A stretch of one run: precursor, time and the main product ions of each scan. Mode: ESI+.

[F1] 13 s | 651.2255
168.060 85
337.104 999
338.105 346
366.137 76
398.089 65
416.938 58
421.954 59
451.864 62
462.952 62
494.908 58
602.034 348
603.025 70
604.033 85
622.026 59

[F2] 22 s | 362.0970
97.029 462
127.039 337
158.998 266
170.996 254
182.033 707
191.039 999
200.047 380
201.007 318
219.022 314
237.027 287
261.028 684
272.066 303
279.040 834
321.049 260

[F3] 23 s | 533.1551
182.034 210
191.039 353
200.044 239
261.028 91
263.059 232
272.065 418
279.040 106
281.070 268
321.047 111
344.087 135
353.090 434
362.097 999
363.100 76
381.070 60

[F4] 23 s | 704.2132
145.050 47
163.060 132
272.065 20
281.070 21
325.113 47
353.091 51
362.096 312
363.099 23
365.105 999
366.109 65

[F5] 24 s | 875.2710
281.072 29
353.091 42
362.097 999
363.099 86
533.154 104
533.657 44
534.153 25

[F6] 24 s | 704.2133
145.049 46
163.060 134
272.066 34
281.070 25
325.113 47
353.091 53
362.097 355
363.098 26
365.105 999
366.108 63

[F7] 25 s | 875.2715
353.091 62
362.096 999
363.100 81
364.092 22
533.154 132
533.656 41

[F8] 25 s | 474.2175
86.098 228
97.027 101
128.044 77
132.077 214
132.103 999
134.043 81
145.044 97
163.088 71
208.002 76
226.075 80
227.085 64
259.088 65
261.019 93
354.087 62

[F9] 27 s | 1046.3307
163.061 51
325.112 35
343.122 37
362.096 999
363.100 124
364.091 27
365.107 131
533.155 449
533.657 151
534.158 55

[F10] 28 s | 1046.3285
163.059 41
325.110 51
343.121 31
362.096 999
363.099 52
365.105 116
366.109 22
366.140 21
533.154 443
533.657 183
534.159 60

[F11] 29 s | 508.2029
103.067 36
120.081 999
121.085 157
127.040 40
138.054 39
149.058 76
163.060 68
166.087 808
166.132 49
167.089 72
182.034 70
272.065 30
279.040 33
365.104 115

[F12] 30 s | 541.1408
145.048 358
198.968 180
216.982 222
234.990 183
275.000 118
277.000 999
279.035 143
280.998 164
289.002 180
295.009 153
337.024 453
379.034 326
380.034 118
397.042 544

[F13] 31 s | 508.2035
91.043 37
120.081 999
120.119 31
121.087 56
131.049 105
149.061 38
163.058 39
163.079 38
166.087 693
167.088 78
196.065 33
279.037 36
362.118 40
365.105 176

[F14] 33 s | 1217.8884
163.059 72
343.120 68
360.152 78
362.096 999
363.097 98
365.104 149
366.137 112
533.154 828
533.654 389
534.157 140
704.216 96
704.720 85
876.297 54
877.312 50

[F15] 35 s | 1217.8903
163.061 56
204.085 43
325.111 58
343.124 54
362.096 999
363.097 77
365.106 72
366.138 84
533.154 904
533.656 436
534.159 199
534.659 56
704.211 67
704.710 43

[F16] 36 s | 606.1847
191.038 103
200.042 120
263.066 172
264.069 309
272.071 245
281.069 104
323.076 103
344.080 186
353.089 294
354.095 173
362.099 999
365.104 264
427.132 92
435.123 210

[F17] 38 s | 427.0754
134.995 88
138.053 95
170.995 254
189.010 188
191.039 132
201.008 160
203.024 116
207.017 156
213.013 109
219.016 135
261.029 586
262.029 106
279.040 999
297.048 83

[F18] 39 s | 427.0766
170.996 147
179.024 93
185.013 233
189.009 206
195.016 196
201.011 232
203.029 65
213.006 81
219.016 240
237.023 103
261.027 726
279.038 999
280.041 183
297.048 185

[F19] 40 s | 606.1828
182.031 70
186.076 85
191.041 104
261.028 97
264.070 320
273.068 89
321.099 64
345.088 66
353.091 222
362.097 999
363.102 72
365.109 133
435.126 123
443.133 57

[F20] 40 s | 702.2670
127.038 31
145.049 145
163.060 279
191.039 24
263.058 41
272.065 91
281.070 64
325.112 118
343.122 34
344.083 32
353.091 171
362.097 999
363.100 46
365.104 100

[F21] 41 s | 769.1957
261.030 179
279.042 321
307.031 70
321.049 399
322.046 122
362.100 85
393.070 124
394.078 89
427.076 331
445.100 72
483.100 999
484.104 152
603.154 348
622.027 205

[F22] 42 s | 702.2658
145.049 97
163.060 309
164.062 31
263.061 44
272.065 83
281.072 79
325.112 73
326.116 28
343.123 49
344.085 32
353.091 200
362.096 999
363.098 61
365.104 121

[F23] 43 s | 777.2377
261.026 129
264.068 137
272.064 163
277.001 169
281.066 95
337.024 205
353.086 159
362.095 999
365.113 113
397.042 255
433.021 283
435.010 200
435.126 638
436.129 107

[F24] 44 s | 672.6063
191.038 397
200.045 231
261.032 82
263.060 229
272.065 353
279.031 84
281.070 334
344.087 197
353.090 408
354.092 77
362.097 999
363.094 135
483.109 114
622.030 93

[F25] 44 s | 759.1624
261.027 285
262.032 70
279.044 581
280.042 79
321.049 469
322.053 189
393.069 137
417.046 388
419.042 184
435.053 437
437.060 138
483.105 999
603.147 494
604.150 96

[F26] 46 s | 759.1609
261.028 77
279.037 557
321.049 588
362.096 81
365.100 83
417.045 358
435.056 560
436.057 73
437.052 186
441.097 90
483.103 999
484.102 137
485.117 79
603.156 315

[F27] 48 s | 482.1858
97.030 65
140.066 999
141.070 68
174.970 81
220.990 77
221.975 70
230.016 77
261.027 124
279.034 117
285.037 68
337.102 66
349.069 77
362.101 64
365.114 122

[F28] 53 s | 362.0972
97.026 278
127.039 250
145.049 346
152.021 316
158.995 274
170.993 357
182.032 549
189.006 314
191.038 999
201.006 350
242.052 291
261.023 411
279.041 428
347.102 220

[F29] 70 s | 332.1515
105.033 185
149.059 999
164.943 44
191.964 40
194.065 41
201.011 40
203.089 42
210.901 47
219.019 81
249.088 42
257.152 43
265.131 41
288.029 47
313.201 120

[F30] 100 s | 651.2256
236.923 80
303.891 69
331.933 61
337.106 999
338.107 420
339.111 65
340.223 69
391.952 57
395.456 62
425.915 67
473.518 73
494.183 69
500.891 61
602.032 140

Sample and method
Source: Homo sapiens
Acquired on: maXis
Material: breast milk
Extract: methanol-water (4:1)
Clinical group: healthy
Method: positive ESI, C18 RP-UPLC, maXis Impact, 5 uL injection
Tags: breast milk, GNPS, SEED CMI
Accession: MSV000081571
